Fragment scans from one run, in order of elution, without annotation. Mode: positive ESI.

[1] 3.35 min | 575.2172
113.059, 7
127.038, 7
141.094, 5
145.060, 6
147.043, 7
149.059, 5
153.014, 6
233.072, 7
243.102, 5
261.108, 41
272.108, 5
274.004, 6
337.069, 5
337.102, 63
338.097, 14
339.224, 6
365.133, 100
366.141, 31
367.108, 7
367.144, 10
376.976, 6
392.028, 6
399.095, 5
415.019, 5
429.085, 5
443.168, 5
443.506, 5
501.854, 5

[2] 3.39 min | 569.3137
136.062, 8
204.083, 8
215.019, 7
216.069, 9
230.044, 9
233.116, 8
249.085, 24
249.110, 51
252.125, 9
253.103, 8
253.137, 8
267.162, 8
293.083, 8
295.017, 7
334.083, 16
335.057, 9
337.102, 35
343.067, 9
352.424, 8
355.110, 10
357.096, 9
365.122, 8
372.150, 9
378.008, 8
411.081, 8
417.822, 10
503.849, 9
569.313, 100

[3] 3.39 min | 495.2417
154.998, 8
193.084, 12
221.118, 10
236.918, 9
237.028, 8
241.139, 9
263.096, 11
265.109, 9
267.052, 8
267.146, 13
299.143, 10
308.964, 8
309.163, 8
313.145, 8
314.057, 9
318.989, 8
319.054, 10
337.116, 10
337.258, 9
338.109, 8
339.133, 8
351.022, 9
365.078, 8
377.048, 8
437.233, 29
449.046, 8
479.245, 9
495.242, 100

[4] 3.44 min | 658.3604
163.078, 8
261.056, 8
279.130, 100
280.135, 10
317.060, 8
329.162, 8
338.689, 10
343.129, 9
367.066, 10
376.095, 8
386.719, 13
387.732, 11
403.064, 8
431.099, 10
433.118, 9
452.142, 9
469.174, 11
483.777, 22
487.116, 11
488.077, 8
499.609, 9
515.188, 12
518.016, 8
519.299, 26
519.807, 24
520.289, 9
559.151, 17
658.359, 87

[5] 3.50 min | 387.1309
82.956, 7
133.991, 8
136.073, 12
177.144, 10
178.043, 9
189.042, 12
192.881, 7
193.035, 15
195.031, 12
211.015, 6
213.042, 58
214.046, 10
219.085, 7
219.115, 7
223.032, 7
231.055, 100
231.097, 9
232.056, 9
233.065, 10
243.084, 8
247.115, 7
249.064, 51
250.077, 12
325.151, 12
345.990, 6
350.154, 6
350.977, 7
369.089, 8

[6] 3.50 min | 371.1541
93.070, 8
139.008, 10
141.090, 7
149.058, 13
156.961, 8
157.019, 11
168.981, 7
169.018, 11
175.025, 12
180.058, 10
193.039, 19
195.030, 27
197.006, 11
197.065, 25
211.964, 7
213.044, 32
215.077, 65
216.072, 16
217.084, 10
223.097, 7
231.054, 100
232.055, 17
233.084, 75
234.091, 17
235.082, 17
249.032, 10
249.063, 68
286.139, 7

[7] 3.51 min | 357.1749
105.034, 62
107.084, 6
135.033, 7
161.071, 6
163.075, 26
165.076, 7
179.058, 18
181.056, 18
184.087, 8
185.053, 7
197.065, 43
198.084, 7
199.063, 44
200.058, 11
205.068, 7
215.073, 100
216.063, 13
217.075, 61
218.073, 8
219.021, 12
219.106, 19
221.115, 7
221.987, 6
233.083, 59
234.086, 17
235.085, 19
321.146, 7
357.172, 7

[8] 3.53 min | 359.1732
105.033, 100
105.063, 8
106.037, 6
145.067, 4
163.075, 30
181.052, 5
181.081, 4
199.062, 9
215.061, 6
217.076, 27
219.110, 6
221.065, 4
233.071, 6
235.083, 18
249.091, 5

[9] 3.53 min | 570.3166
92.059, 4
149.058, 7
181.053, 3
197.009, 5
210.167, 4
217.085, 4
219.104, 5
233.117, 3
236.082, 3
237.110, 7
249.112, 40
250.113, 9
254.109, 3
267.159, 4
275.993, 4
277.097, 3
289.126, 3
305.095, 4
325.088, 3
325.190, 5
337.102, 19
338.105, 5
340.115, 4
365.132, 6
397.045, 4
397.996, 4
448.970, 4
570.316, 100

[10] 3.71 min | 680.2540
337.102, 51
338.105, 8
365.135, 100
366.135, 17
367.139, 4

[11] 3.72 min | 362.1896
89.063, 7
90.060, 8
95.052, 7
105.032, 100
133.089, 7
137.059, 15
160.072, 6
162.066, 9
162.995, 7
163.033, 6
163.075, 93
164.078, 26
167.082, 7
177.003, 10
182.052, 13
193.048, 7
221.142, 6
229.086, 7
233.073, 9
257.067, 7
259.107, 7
265.102, 7
271.168, 7
306.224, 6
325.088, 9
325.264, 9
342.847, 6
362.186, 19

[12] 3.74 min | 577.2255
121.101, 8
167.064, 6
168.078, 6
261.109, 31
263.120, 11
265.104, 5
265.139, 69
267.160, 11
285.062, 7
305.131, 6
320.028, 6
321.153, 5
323.161, 5
326.682, 9
327.113, 6
329.147, 8
337.103, 100
338.104, 29
365.133, 87
366.148, 8
374.061, 6
385.175, 7
396.984, 7
399.104, 6
402.083, 6
473.109, 8
575.196, 6
577.218, 42

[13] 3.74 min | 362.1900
97.027, 5
103.092, 6
105.034, 100
106.040, 6
112.988, 5
114.002, 5
134.123, 6
137.065, 8
141.021, 5
149.066, 6
163.074, 90
164.077, 15
174.064, 6
181.055, 8
181.119, 5
193.082, 8
197.009, 7
211.093, 5
229.041, 6
238.040, 6
251.133, 6
257.071, 5
259.085, 7
267.137, 6
323.225, 5
337.671, 6
359.677, 6
362.192, 15

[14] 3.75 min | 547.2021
233.075, 6
307.153, 7
337.103, 100
338.107, 18
365.138, 5
547.208, 20

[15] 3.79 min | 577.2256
167.068, 5
205.088, 5
243.108, 4
247.101, 5
259.106, 4
261.109, 17
263.128, 9
265.141, 78
266.143, 12
267.155, 4
285.123, 12
307.148, 7
309.169, 4
319.111, 4
335.144, 5
337.104, 100
338.104, 8
365.138, 40
366.138, 14
367.146, 5
424.679, 5
466.699, 5
577.222, 88

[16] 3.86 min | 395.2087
98.024, 38
117.070, 51
123.083, 37
146.062, 36
161.058, 38
163.072, 44
166.082, 36
173.080, 38
173.130, 39
195.098, 38
211.244, 44
215.060, 38
219.052, 45
226.113, 51
232.929, 38
237.061, 41
249.102, 41
255.094, 38
303.142, 37
311.322, 42
323.159, 38
328.091, 48
333.050, 39
348.096, 40
355.306, 43
374.294, 45
377.206, 44
393.188, 100

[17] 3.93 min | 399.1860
191.074, 8
193.070, 16
211.089, 59
212.090, 7
213.082, 5
229.091, 100
230.092, 16
231.088, 10
245.069, 5
247.102, 63
248.104, 13
249.099, 10
381.173, 10
399.185, 11

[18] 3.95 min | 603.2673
227.058, 12
245.069, 26
263.079, 66
264.082, 6
281.089, 6
415.162, 100
416.166, 19
433.173, 7

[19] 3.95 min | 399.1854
191.075, 12
193.069, 15
194.071, 4
203.113, 5
211.091, 80
212.083, 7
213.078, 6
229.091, 100
230.093, 15
231.089, 8
247.101, 71
248.104, 19
249.099, 8
381.174, 17
382.175, 5
399.185, 17

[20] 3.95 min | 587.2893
229.091, 6
247.102, 9
381.174, 15
382.177, 5
399.185, 100
400.187, 32
401.185, 18

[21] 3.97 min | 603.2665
227.059, 20
245.068, 37
263.079, 96
264.080, 8
281.091, 9
337.103, 7
365.134, 10
415.162, 100
416.167, 13
433.172, 7

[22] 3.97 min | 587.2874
149.056, 5
227.057, 7
229.092, 6
247.099, 12
263.080, 21
337.106, 7
381.175, 21
399.185, 100
400.189, 19
401.185, 18
415.162, 25
416.164, 13

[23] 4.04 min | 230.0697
77.040, 8
105.033, 100
106.037, 22
149.059, 61
150.064, 10
159.044, 4
160.989, 12
163.028, 5
179.005, 6
197.010, 18
213.094, 12
215.022, 41
216.024, 9
221.093, 4

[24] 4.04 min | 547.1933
181.048, 8
233.077, 14
337.104, 100
338.106, 20

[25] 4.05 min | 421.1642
105.034, 46
149.060, 100
150.062, 8
211.061, 6
211.098, 8
215.020, 6
229.076, 9
233.077, 7
247.085, 18

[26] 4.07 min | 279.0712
77.007, 5
101.024, 6
105.034, 49
106.024, 6
106.036, 6
119.035, 7
121.067, 5
121.102, 5
125.077, 6
149.058, 24
155.022, 7
163.023, 7
168.058, 5
178.996, 7
181.036, 26
182.036, 5
189.059, 5
197.009, 12
199.045, 100
200.044, 26
201.045, 21
203.991, 6
205.092, 9
206.094, 5
208.080, 5
215.023, 17
219.077, 8
221.097, 6

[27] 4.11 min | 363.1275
98.978, 34
105.035, 100
127.038, 26
149.061, 38
158.995, 42
163.076, 94
164.079, 71
177.057, 32
181.044, 40
187.152, 26
195.070, 49
209.018, 26
215.021, 69
217.119, 26
219.073, 45
237.089, 28
240.069, 36
243.099, 28
249.046, 61
250.056, 38
258.085, 68
263.032, 29
267.056, 82
279.142, 48
285.062, 78
299.078, 33
353.108, 64
361.213, 33

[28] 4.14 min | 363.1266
97.064, 16
98.977, 14
105.034, 100
105.090, 13
135.078, 19
147.075, 13
163.039, 14
163.073, 38
164.081, 18
167.070, 13
168.050, 15
171.109, 14
191.091, 17
193.118, 16
213.060, 17
215.023, 24
225.091, 36
250.050, 16
265.158, 14
267.047, 17
285.062, 19
293.138, 15
307.121, 14
347.178, 20
353.111, 15
361.162, 17
361.198, 19
361.271, 19

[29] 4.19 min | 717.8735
212.140, 7
226.114, 12
237.146, 7
238.159, 10
249.137, 8
250.056, 6
261.080, 6
263.134, 100
264.142, 37
275.164, 8
318.139, 9
337.080, 8
344.289, 9
361.159, 8
407.168, 6
407.201, 7
412.235, 6
451.689, 6
474.742, 7
475.123, 7
487.146, 7
504.969, 8
509.998, 6
533.308, 8
585.304, 11
586.309, 10
703.203, 8
715.227, 11

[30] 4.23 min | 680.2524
337.103, 56
338.108, 15
365.134, 100
366.138, 24
367.145, 5

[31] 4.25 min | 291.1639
157.070, 6
175.080, 15
176.082, 4
191.056, 5
193.091, 100
194.094, 21
195.088, 19
209.070, 11
231.107, 8
232.106, 4
273.154, 6

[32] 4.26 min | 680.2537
337.103, 48
338.105, 16
365.134, 100
366.139, 18

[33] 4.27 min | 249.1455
91.056, 7
98.976, 8
106.068, 8
107.049, 11
122.073, 11
127.049, 9
136.991, 7
141.022, 9
155.036, 19
165.084, 8
170.071, 7
171.030, 8
172.938, 7
175.002, 8
175.072, 7
190.956, 7
191.055, 20
192.876, 9
194.882, 7
199.061, 8
207.011, 7
209.069, 100
210.066, 9
214.918, 7
218.163, 8
222.021, 7
229.968, 7
247.081, 12

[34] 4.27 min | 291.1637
157.068, 6
175.079, 13
191.059, 5
193.091, 100
194.093, 14
195.090, 14
209.069, 19
231.104, 8
273.155, 11

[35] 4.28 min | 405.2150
155.040, 9
162.089, 4
173.046, 6
175.082, 4
181.038, 7
191.061, 33
192.073, 4
209.069, 100
210.075, 9
215.022, 9
222.106, 5
233.075, 5
238.069, 4
271.115, 5
307.141, 4
337.114, 7
389.195, 5

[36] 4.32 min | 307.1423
81.075, 6
105.038, 5
107.081, 5
112.993, 4
120.097, 6
129.068, 6
148.117, 5
151.977, 5
153.020, 5
154.933, 4
155.034, 16
159.037, 6
162.106, 4
173.049, 5
185.133, 4
190.949, 5
191.058, 16
197.016, 4
201.066, 4
209.068, 100
210.070, 9
227.079, 5
268.055, 4
273.106, 4
281.925, 4
291.142, 4
303.153, 5

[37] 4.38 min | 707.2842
164.077, 4
173.133, 4
181.054, 5
225.108, 6
225.163, 4
243.093, 4
277.093, 5
284.874, 4
327.151, 5
337.107, 13
337.193, 6
352.234, 6
365.134, 100
366.140, 28
367.147, 5
373.116, 4
380.208, 5
391.202, 6
406.227, 4
425.804, 4
434.967, 5
440.498, 4
490.015, 4
508.196, 5
547.154, 4
629.145, 4
662.989, 4
675.257, 5

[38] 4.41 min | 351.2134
84.971, 3
106.062, 5
114.038, 14
114.073, 3
115.020, 2
118.041, 3
118.064, 4
128.073, 3
146.060, 8
158.064, 2
160.044, 8
160.986, 4
169.078, 3
171.064, 3
173.077, 2
191.028, 3
201.043, 3
201.072, 2
212.111, 3
214.068, 3
217.026, 2
217.072, 3
251.073, 3
261.101, 3
313.205, 3
333.205, 7
349.153, 3
351.212, 100

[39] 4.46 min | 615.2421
105.033, 7
109.097, 7
149.056, 5
157.104, 8
163.077, 5
189.030, 7
211.069, 7
241.074, 5
253.101, 5
261.098, 7
283.157, 5
294.106, 5
303.119, 10
312.255, 5
315.131, 5
337.105, 29
337.159, 5
338.102, 12
343.156, 7
365.136, 12
382.840, 6
393.184, 5
467.890, 5
489.173, 5
499.146, 6
558.813, 7
585.229, 6
615.240, 100

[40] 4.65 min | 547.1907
233.079, 21
337.104, 100
338.108, 27

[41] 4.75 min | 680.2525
337.103, 61
338.104, 9
365.134, 100
366.138, 21

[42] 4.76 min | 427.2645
83.051, 9
84.079, 8
145.101, 8
147.060, 9
171.117, 9
191.073, 8
192.113, 9
203.048, 8
203.145, 12
205.072, 11
212.083, 9
231.089, 10
233.091, 16
241.004, 8
247.047, 9
269.103, 12
279.101, 9
285.128, 13
287.113, 11
299.127, 10
317.209, 8
332.168, 11
341.266, 8
349.155, 8
352.083, 10
367.175, 13
386.184, 13
427.263, 100

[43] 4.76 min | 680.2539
337.103, 48
338.108, 10
365.135, 100
366.137, 21

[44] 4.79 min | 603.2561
261.109, 24
365.135, 100
366.137, 17

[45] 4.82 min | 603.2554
261.108, 29
262.111, 4
365.134, 100
366.138, 23

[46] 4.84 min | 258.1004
105.033, 100
105.067, 5
106.039, 5
163.074, 33
197.009, 6
215.021, 15

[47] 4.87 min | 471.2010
123.080, 4
151.115, 4
163.084, 4
181.060, 6
201.094, 5
231.085, 4
233.078, 37
239.091, 5
260.005, 5
261.110, 100
262.111, 17
267.196, 4
299.120, 4
310.121, 4
327.079, 5
331.096, 5
392.917, 4

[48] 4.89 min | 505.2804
109.030, 9
121.104, 7
181.084, 7
194.116, 7
199.045, 7
207.133, 9
209.115, 7
219.100, 7
261.108, 88
262.112, 23
263.110, 8
264.120, 13
265.141, 12
265.175, 19
267.123, 10
267.157, 100
267.195, 18
268.166, 18
277.086, 7
301.094, 8
306.174, 9
315.080, 13
322.001, 7
338.117, 7
389.056, 8
437.267, 8
471.177, 7
503.346, 9

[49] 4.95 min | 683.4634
353.228, 100
354.232, 20
371.227, 14
387.203, 6

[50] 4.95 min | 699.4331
353.227, 8
367.208, 6
369.194, 43
370.200, 7
387.204, 100
388.209, 21
699.440, 11

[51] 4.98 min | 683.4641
335.202, 7
337.104, 15
338.111, 11
353.227, 100
354.228, 20
355.215, 5
365.133, 19
366.137, 24
369.195, 8
371.225, 18
372.230, 15
373.218, 5
387.205, 13

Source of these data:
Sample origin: Homo sapiens
Instrument: maXis
Study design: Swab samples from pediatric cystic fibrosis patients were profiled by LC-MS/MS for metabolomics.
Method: maXis LC-MS/MS
Clinical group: pediatric cystic fibrosis
Dataset: Pediatric CF samples
Tags: Cystic fibrosis, pediatric
